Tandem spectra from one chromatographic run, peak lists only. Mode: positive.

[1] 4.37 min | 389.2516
127.075 85
131.000 293
149.025 177
150.116 90
158.917 104
163.905 97
180.056 87
196.946 97
197.122 101
202.928 125
203.035 71
207.052 82
223.047 137
239.940 130
241.927 123
250.946 106
257.918 108
262.968 101
279.008 76
322.087 64
370.993 85
389.251 999

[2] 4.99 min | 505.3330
131.003 118
170.988 135
186.987 114
273.177 122
314.965 126
336.103 120
337.055 103
339.014 145
341.229 101
352.087 107
354.932 124
356.011 107
359.246 177
383.090 137
385.002 192
399.904 107
401.982 150
414.266 103
415.270 120
454.897 103
464.898 101
505.335 999

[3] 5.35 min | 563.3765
131.006 98
149.015 122
164.930 111
175.034 129
257.765 122
272.124 122
278.908 124
321.944 118
340.906 100
380.862 118
386.976 89
387.433 113
403.922 93
413.187 118
420.995 91
425.698 89
440.976 127
451.026 131
455.271 135
478.986 118
498.085 102
563.379 999

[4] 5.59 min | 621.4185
131.001 118
149.012 124
169.102 108
217.073 93
249.107 105
256.914 130
284.953 103
359.931 103
359.965 83
372.914 79
376.906 103
412.085 103
412.828 83
414.878 85
418.961 79
432.307 112
458.002 81
475.134 81
495.988 97
537.030 85
550.333 87
621.415 999

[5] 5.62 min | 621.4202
134.995 123
154.994 117
183.147 95
260.954 93
266.951 97
294.993 127
312.052 89
317.019 89
326.871 119
331.947 83
361.993 125
393.975 91
395.136 95
413.272 101
461.036 91
464.856 95
466.421 99
474.727 97
477.981 111
485.534 101
578.885 93
621.417 999

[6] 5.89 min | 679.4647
151.006 92
153.016 101
192.039 94
240.103 113
257.149 113
260.039 113
314.039 107
352.987 159
362.992 124
388.052 184
451.846 94
462.412 155
472.067 132
474.000 159
481.953 105
504.445 111
548.981 136
553.977 107
601.047 90
611.020 94
652.405 92
679.461 999

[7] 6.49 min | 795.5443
158.016 71
234.174 96
244.140 85
275.209 80
289.095 108
381.178 76
437.792 56
470.035 95
512.005 62
523.936 77
532.319 70
623.958 61
625.891 86
640.985 77
642.889 58
658.951 61
678.983 56
686.712 56
713.765 61
716.987 65
733.072 65
795.539 999

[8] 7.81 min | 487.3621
141.102 137
162.050 64
163.030 97
188.960 79
196.032 64
207.049 64
213.114 64
255.104 90
277.151 94
283.900 88
296.815 73
302.877 71
322.029 103
325.700 62
326.026 80
358.717 84
359.109 64
371.165 99
413.175 75
427.315 80
429.183 94
487.361 999

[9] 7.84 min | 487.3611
97.065 73
103.094 92
131.001 75
142.948 78
158.967 119
164.917 117
176.063 112
185.086 91
192.971 80
222.854 87
242.156 78
250.977 129
257.928 77
284.295 80
306.994 85
359.267 115
373.255 105
377.160 80
406.182 84
424.186 75
424.288 103
487.362 999

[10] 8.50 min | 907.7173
140.063 87
164.927 64
240.923 71
313.282 79
354.999 73
365.112 62
406.743 71
441.038 93
461.710 58
465.355 999
466.358 176
467.186 58
467.367 121
468.368 70
485.275 60
496.692 67
504.891 68
509.484 74
578.540 77
604.028 65
609.007 86
773.270 60

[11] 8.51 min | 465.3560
95.064 44
107.089 43
135.009 50
140.065 54
149.034 42
176.069 55
182.900 47
184.930 33
217.073 58
220.965 34
235.057 34
235.896 37
334.127 35
335.025 30
352.722 59
353.232 112
354.241 47
402.078 43
422.349 47
463.335 36
463.789 38
465.355 999

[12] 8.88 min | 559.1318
107.967 101
184.889 88
204.135 79
226.950 82
261.966 79
269.990 96
278.958 80
284.808 106
301.219 96
347.173 80
358.070 83
371.165 96
371.882 82
373.097 77
445.273 96
450.924 77
478.228 80
493.339 114
504.685 93
521.344 90
555.540 109
559.132 999

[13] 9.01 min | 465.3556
136.050 89
163.003 91
182.895 74
184.889 82
185.972 108
249.223 61
286.842 99
309.126 91
318.699 63
319.129 80
353.227 135
355.243 53
363.390 59
393.218 68
423.278 46
425.108 106
460.311 47
463.276 63
463.336 116
463.379 76
465.358 999

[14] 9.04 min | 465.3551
140.961 32
168.905 40
176.071 44
184.886 38
185.896 48
190.963 42
194.036 52
203.058 35
242.837 57
332.172 42
335.029 34
339.421 35
345.232 54
353.224 138
354.240 32
356.237 44
380.340 40
419.132 34
458.406 32
462.412 36
463.181 36
465.356 999

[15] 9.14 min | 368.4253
93.071 103
102.078 98
164.922 47
183.185 164
184.172 130
184.886 105
252.147 90
255.126 94
267.273 60
278.891 75
324.326 207
325.331 111
326.199 45
349.329 79
368.428 999

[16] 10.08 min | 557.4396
133.087 102
162.056 95
184.890 176
200.137 87
221.089 106
252.950 140
284.843 119
285.821 89
305.093 85
311.298 83
313.068 87
325.955 114
347.108 127
352.807 110
413.297 114
423.057 102
457.284 95
467.286 95
491.304 100
499.537 83
515.317 115
557.438 999

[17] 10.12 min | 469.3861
86.099 112
90.977 107
154.083 92
184.890 73
185.187 76
216.078 112
242.289 104
269.132 123
279.317 102
311.164 62
336.194 80
336.814 99
368.219 71
373.210 118
399.217 100
407.285 102
431.249 74
432.344 74
467.369 97
467.533 100
467.813 76
469.388 999

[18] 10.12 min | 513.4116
150.930 85
155.123 110
176.177 80
182.900 101
184.890 108
252.877 87
273.096 84
282.171 112
284.812 95
312.294 85
337.818 103
354.809 84
363.799 93
371.162 129
378.296 112
413.244 114
416.077 131
426.802 129
459.245 85
489.810 85
508.225 87
513.415 999

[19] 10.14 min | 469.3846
84.082 84
107.971 88
148.937 68
162.047 66
162.997 66
182.897 70
195.148 93
197.119 69
198.964 73
203.934 98
214.142 69
231.256 76
242.954 82
284.811 72
304.977 66
337.091 77
425.176 87
428.302 70
428.409 80
458.908 72
466.358 106
469.385 999

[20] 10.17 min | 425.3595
167.009 140
175.033 128
184.886 123
185.893 154
194.088 90
209.130 149
244.851 97
251.181 114
257.101 111
325.172 142
326.280 161
330.672 99
350.310 118
380.293 71
383.276 66
425.360 999

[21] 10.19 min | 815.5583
117.090 293
175.134 275
186.132 212
200.837 297
215.142 345
229.958 208
233.183 200
235.172 234
244.158 249
245.169 267
291.218 204
308.825 271
336.803 204
467.018 260
488.771 212
575.631 208
645.325 223
681.029 204
685.753 219
710.586 208
813.107 204
815.554 999

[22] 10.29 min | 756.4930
88.047 70
167.930 72
195.004 113
200.122 139
201.122 72
203.128 197
206.134 73
229.138 150
258.163 169
261.178 69
273.181 62
287.695 70
319.207 110
341.185 78
395.888 61
475.289 74
488.315 74
749.422 86
752.184 60
754.057 64
754.517 77
756.490 999

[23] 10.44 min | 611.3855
98.106 221
179.107 179
192.905 153
200.961 150
219.083 150
242.276 343
268.825 148
281.298 253
282.282 198
283.281 348
299.310 290
301.308 174
310.303 306
313.271 166
324.964 163
325.233 148
327.338 401
371.195 179
472.921 192
565.566 999
566.570 498
567.575 277

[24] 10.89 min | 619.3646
125.024 120
162.050 114
176.069 164
177.036 131
199.134 129
219.099 129
226.952 124
238.897 114
243.132 112
269.002 129
330.825 105
339.223 105
339.348 131
404.761 126
445.282 118
464.968 103
559.528 112
566.881 120
577.408 116
616.585 461
617.455 116
619.365 999

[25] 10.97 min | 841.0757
87.044 489
115.080 319
117.089 460
158.964 336
176.042 332
200.124 551
203.129 999
205.134 274
215.167 278
229.142 775
233.921 261
235.157 315
258.164 265
287.183 286
345.233 336
374.778 315
473.160 270
481.316 278
624.801 257
649.404 344
694.956 311
841.070 352

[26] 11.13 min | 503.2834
90.976 132
100.089 132
132.988 117
148.985 117
158.964 117
162.049 124
176.069 117
176.103 167
177.049 128
184.890 174
252.880 148
255.049 143
268.998 132
322.861 117
332.657 130
341.191 128
346.178 115
357.254 119
400.234 117
457.278 232
501.416 117
503.284 999

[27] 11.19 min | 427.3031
90.979 172
104.011 120
117.986 141
158.965 211
162.051 158
175.034 129
184.886 228
192.913 141
194.014 115
220.998 110
222.994 110
226.958 182
231.099 172
323.225 196
340.990 117
357.154 144
365.302 168
367.170 141
383.327 117
385.186 129
425.363 129
427.305 999

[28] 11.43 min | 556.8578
90.978 668
120.984 367
158.018 448
158.964 485
176.071 727
200.955 514
204.129 375
216.921 999
226.951 955
269.855 448
284.995 529
294.937 360
324.892 404
327.193 375
354.885 375
354.953 375
488.339 500
492.133 463
514.981 419
553.380 375
554.370 661
554.871 485

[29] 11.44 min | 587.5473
130.163 95
158.971 105
162.054 96
176.031 79
184.890 136
216.920 75
226.950 72
242.288 79
250.177 80
252.879 73
254.986 134
258.937 93
262.033 75
288.061 87
301.163 75
301.311 77
312.836 80
403.263 104
459.331 73
532.326 80
568.356 79
587.547 999

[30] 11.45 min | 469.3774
90.979 999
124.082 919
135.006 932
141.074 866
160.031 986
175.033 866
184.891 773
216.037 653
218.913 666
230.256 693
268.991 693
284.939 653
286.165 693
303.157 786
312.093 893
315.180 759
347.162 826
347.366 719
355.074 653
464.383 679
466.370 719
466.429 639

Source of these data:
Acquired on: maXis
Run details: run type: blank
Data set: CF Strains Todd Hewitt Agar
Accession: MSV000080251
